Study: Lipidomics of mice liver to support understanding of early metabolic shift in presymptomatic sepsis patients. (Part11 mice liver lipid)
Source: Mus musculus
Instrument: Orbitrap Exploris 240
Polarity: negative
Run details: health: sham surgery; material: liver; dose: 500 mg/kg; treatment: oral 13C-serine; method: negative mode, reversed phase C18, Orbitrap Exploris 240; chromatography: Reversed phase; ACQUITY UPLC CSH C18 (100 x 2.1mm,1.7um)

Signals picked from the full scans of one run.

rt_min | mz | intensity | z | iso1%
10.22 | 801.473 | 8.8e4 | 1 | 57
10.23 | 784.511 | 1.1e5 | - | -
10.24 | 953.123 | 6.9e4 | 1 | 85
10.24 | 535.289 | 6.7e4 | - | -
10.25 | 254.957 | 1.8e5 | - | -
10.26 | 924.593 | 7.8e4 | 1 | 60
10.27 | 638.833 | 8.2e4 | - | -
10.28 | 205.840 | 2.6e5 | - | -
10.28 | 231.918 | 1.0e5 | - | -
10.31 | 221.842 | 3.1e5 | - | -
10.31 | 255.822 | 1.2e5 | - | -
10.31 | 576.863 | 7.0e4 | - | -
10.31 | 232.915 | 6.9e4 | - | -
10.32 | 219.845 | 4.4e5 | - | -
10.32 | 263.889 | 9.0e4 | - | -
10.33 | 508.876 | 1.2e5 | - | -
10.34 | 207.837 | 2.4e5 | - | -
10.34 | 257.819 | 1.4e5 | - | -
10.34 | 492.109 | 1.1e5 | 1 | 27
10.35 | 917.185 | 2.1e5 | 1 | 91
10.35 | 736.528 | 9.3e4 | - | -
10.36 | 977.157 | 8.2e4 | - | -
10.37 | 936.109 | 7.3e4 | - | -
10.38 | 504.135 | 1.4e5 | - | -
10.38 | 903.153 | 1.3e5 | 1 | 58
10.39 | 1100.459 | 1.9e5 | - | -
10.39 | 1087.127 | 1.5e5 | - | -
10.39 | 1049.450 | 9.0e4 | - | -
10.39 | 910.206 | 7.5e4 | - | -
10.40 | 818.158 | 2.2e5 | 1 | 68
10.40 | 502.138 | 1.9e5 | - | -
10.40 | 212.911 | 1.3e5 | - | -
10.42 | 953.471 | 2.6e5 | - | -
10.42 | 980.458 | 2.0e5 | - | -
10.42 | 1022.447 | 1.2e5 | 1 | 66
10.42 | 1021.459 | 1.1e5 | - | -
10.42 | 1088.428 | 1.1e5 | - | -
10.42 | 727.107 | 9.8e4 | - | -
10.42 | 968.192 | 9.2e4 | - | -
10.42 | 1044.434 | 7.5e4 | - | -
10.42 | 1096.448 | 7.4e4 | - | -
10.43 | 970.501 | 2.7e5 | 1 | 70
10.43 | 892.605 | 2.6e5 | 1 | 53
10.43 | 421.226 | 2.0e5 | - | -
10.43 | 915.474 | 1.1e5 | - | -
10.43 | 909.471 | 1.1e5 | - | -
10.43 | 1084.418 | 8.6e4 | - | -
10.43 | 291.200 | 8.0e4 | - | -
10.43 | 840.470 | 7.6e4 | - | -
10.44 | 817.157 | 2.3e5 | - | -
10.44 | 837.535 | 2.3e5 | - | -
10.44 | 1085.129 | 1.7e5 | 1 | 92
10.44 | 942.565 | 1.6e5 | - | -
10.44 | 949.510 | 1.5e5 | 1 | 81
10.44 | 866.462 | 1.2e5 | 1 | 58
10.44 | 920.461 | 1.2e5 | - | -
10.44 | 1168.119 | 1.1e5 | - | -
10.44 | 1101.464 | 1.1e5 | - | -
10.44 | 971.444 | 1.1e5 | - | -
10.44 | 1087.424 | 9.2e4 | - | -
10.44 | 979.500 | 9.2e4 | - | -
10.44 | 789.143 | 9.0e4 | - | -
10.44 | 1058.471 | 9.0e4 | - | -
10.44 | 1032.409 | 7.6e4 | - | -
10.44 | 344.135 | 6.7e4 | - | -
10.45 | 918.486 | 2.3e5 | - | -
10.45 | 887.488 | 2.0e5 | - | -
10.45 | 899.505 | 1.3e5 | - | -
10.45 | 893.488 | 1.3e5 | - | -
10.45 | 766.421 | 1.3e5 | - | -
10.45 | 1140.230 | 1.2e5 | - | -
10.45 | 1177.154 | 1.2e5 | - | -
10.45 | 1070.217 | 1.1e5 | - | -
10.45 | 1154.131 | 8.8e4 | - | -
10.45 | 1039.230 | 8.4e4 | - | -
10.46 | 1145.199 | 2.5e5 | 1 | 96
10.46 | 1054.247 | 2.3e5 | - | -
10.46 | 907.207 | 2.3e5 | 1 | 69
10.46 | 389.094 | 2.2e5 | - | -
10.46 | 904.520 | 2.2e5 | - | -
10.46 | 912.469 | 2.1e5 | - | -
10.46 | 965.195 | 1.4e5 | 1 | 85
10.46 | 908.467 | 1.3e5 | - | -
10.46 | 780.555 | 9.0e4 | - | -
10.46 | 949.457 | 7.6e4 | - | -
10.47 | 1051.249 | 4.1e5 | 1 | 87
10.47 | 201.071 | 2.0e5 | - | -
10.47 | 978.495 | 1.3e5 | - | -
10.47 | 830.541 | 1.2e5 | - | -
10.47 | 1149.196 | 1.0e5 | - | -
10.47 | 1030.472 | 9.9e4 | - | -
10.47 | 956.457 | 9.8e4 | - | -
10.47 | 1151.130 | 8.4e4 | 1 | 113
10.48 | 224.027 | 3.3e5 | 1 | 15
10.48 | 948.507 | 2.1e5 | - | -
10.48 | 1167.121 | 1.6e5 | - | -
10.48 | 981.466 | 1.6e5 | - | -
10.48 | 1174.151 | 1.3e5 | - | -
10.48 | 227.496 | 1.1e5 | - | -
10.48 | 916.468 | 1.1e5 | - | -
10.48 | 972.513 | 9.7e4 | - | -
10.48 | 1050.252 | 9.7e4 | - | -
10.48 | 461.116 | 9.0e4 | - | -
10.48 | 810.526 | 8.9e4 | - | -
10.48 | 983.462 | 8.0e4 | - | -
10.48 | 922.461 | 7.5e4 | - | -
10.48 | 1040.229 | 7.3e4 | - | -
10.48 | 921.465 | 7.1e4 | - | -
10.49 | 225.025 | 2.6e5 | - | -
10.49 | 1095.444 | 2.0e5 | - | -
10.49 | 914.471 | 1.8e5 | - | -
10.49 | 203.074 | 1.7e5 | - | -
10.49 | 888.470 | 1.7e5 | - | -
10.49 | 948.456 | 1.6e5 | - | -
10.49 | 913.480 | 1.6e5 | - | -
10.49 | 1010.477 | 1.3e5 | - | -
10.49 | 1055.244 | 1.3e5 | - | -
10.49 | 1102.212 | 1.1e5 | - | -
10.49 | 1016.425 | 8.3e4 | - | -
10.50 | 886.485 | 4.4e5 | - | -
10.50 | 240.059 | 4.2e5 | - | -
10.50 | 1053.249 | 4.0e5 | - | -
10.50 | 900.520 | 3.8e5 | 1 | 48
10.50 | 241.056 | 2.9e5 | - | -
10.50 | 892.484 | 2.1e5 | - | -
10.50 | 827.499 | 1.4e5 | - | -
10.50 | 894.485 | 1.3e5 | - | -
10.50 | 986.473 | 1.2e5 | - | -
10.50 | 1016.491 | 1.1e5 | - | -
10.50 | 1153.129 | 9.6e4 | - | -
10.50 | 1064.487 | 8.2e4 | - | -
10.50 | 222.028 | 7.2e4 | - | -
10.50 | 277.184 | 7.1e4 | - | -
10.51 | 829.534 | 2.0e5 | - | -
10.51 | 1156.413 | 1.3e5 | - | -
10.51 | 1139.230 | 1.2e5 | - | -
10.51 | 960.473 | 1.1e5 | - | -
10.51 | 934.466 | 7.6e4 | - | -
10.51 | 1032.409 | 6.8e4 | - | -
10.53 | 911.464 | 2.6e5 | - | -
10.53 | 966.491 | 2.4e5 | 1 | 38
10.53 | 957.464 | 1.9e5 | 1 | 55
10.53 | 1175.153 | 1.7e5 | 1 | 97
10.53 | 491.359 | 1.7e5 | - | -
10.53 | 996.501 | 1.5e5 | 1 | 70
10.53 | 1155.131 | 1.2e5 | - | -
10.53 | 1093.440 | 9.8e4 | - | -
10.53 | 1021.456 | 7.9e4 | - | -
10.54 | 1166.121 | 2.3e5 | - | -
10.54 | 766.465 | 2.1e5 | - | -
10.54 | 1147.197 | 2.0e5 | 1 | 89
10.54 | 1165.123 | 1.8e5 | - | -
10.54 | 919.495 | 1.8e5 | - | -
10.54 | 343.994 | 1.5e5 | - | -
10.54 | 909.472 | 9.9e4 | - | -
10.54 | 1049.453 | 9.8e4 | - | -
10.54 | 265.148 | 8.9e4 | - | -
10.54 | 1038.488 | 7.3e4 | - | -
10.54 | 987.482 | 7.0e4 | - | -
10.54 | 984.458 | 6.8e4 | - | -
10.55 | 1094.441 | 2.9e5 | - | -
10.55 | 954.458 | 2.6e5 | 1 | 56
10.55 | 1034.477 | 1.3e5 | - | -
10.55 | 1028.460 | 1.2e5 | - | -
10.55 | 1011.480 | 9.9e4 | 1 | 80
10.55 | 1096.448 | 8.9e4 | - | -
10.55 | 1084.414 | 7.7e4 | - | -
10.55 | 1116.434 | 7.5e4 | - | -
10.55 | 804.573 | 7.1e4 | - | -
10.55 | 1109.178 | 7.0e4 | - | -
10.56 | 970.439 | 1.3e5 | - | -
10.56 | 982.462 | 1.3e5 | - | -
10.56 | 1224.398 | 8.7e4 | - | -
10.56 | 1067.221 | 8.2e4 | - | -
10.57 | 1109.109 | 2.6e5 | 1 | 67
10.57 | 1164.122 | 1.8e5 | - | -
10.57 | 1162.430 | 1.4e5 | 1 | 69
10.57 | 744.545 | 1.3e5 | - | -
10.57 | 1069.218 | 1.3e5 | - | -
10.57 | 239.903 | 9.4e4 | - | -
10.57 | 1169.120 | 8.6e4 | - | -
10.57 | 271.921 | 8.4e4 | - | -
10.57 | 1150.125 | 8.3e4 | - | -
10.57 | 257.955 | 8.2e4 | - | -
10.58 | 1048.445 | 1.2e5 | - | -
10.58 | 595.101 | 9.4e4 | - | -
10.58 | 1038.229 | 7.7e4 | - | -
10.58 | 1130.113 | 6.8e4 | 1 | 70
10.59 | 596.102 | 8.3e4 | - | -
10.59 | 313.054 | 7.9e4 | - | -
10.60 | 200.859 | 3.0e5 | - | -
10.60 | 860.541 | 1.5e5 | 1 | 61
10.60 | 922.513 | 8.4e4 | 1 | 65
10.61 | 990.500 | 7.2e4 | 1 | 44
10.62 | 225.897 | 1.2e5 | - | -
10.62 | 208.977 | 8.0e4 | - | -
10.67 | 893.156 | 8.2e4 | 1 | 88
10.69 | 584.526 | 7.3e4 | - | -
10.69 | 864.612 | 7.1e4 | - | -
10.70 | 965.195 | 6.9e4 | 1 | 96
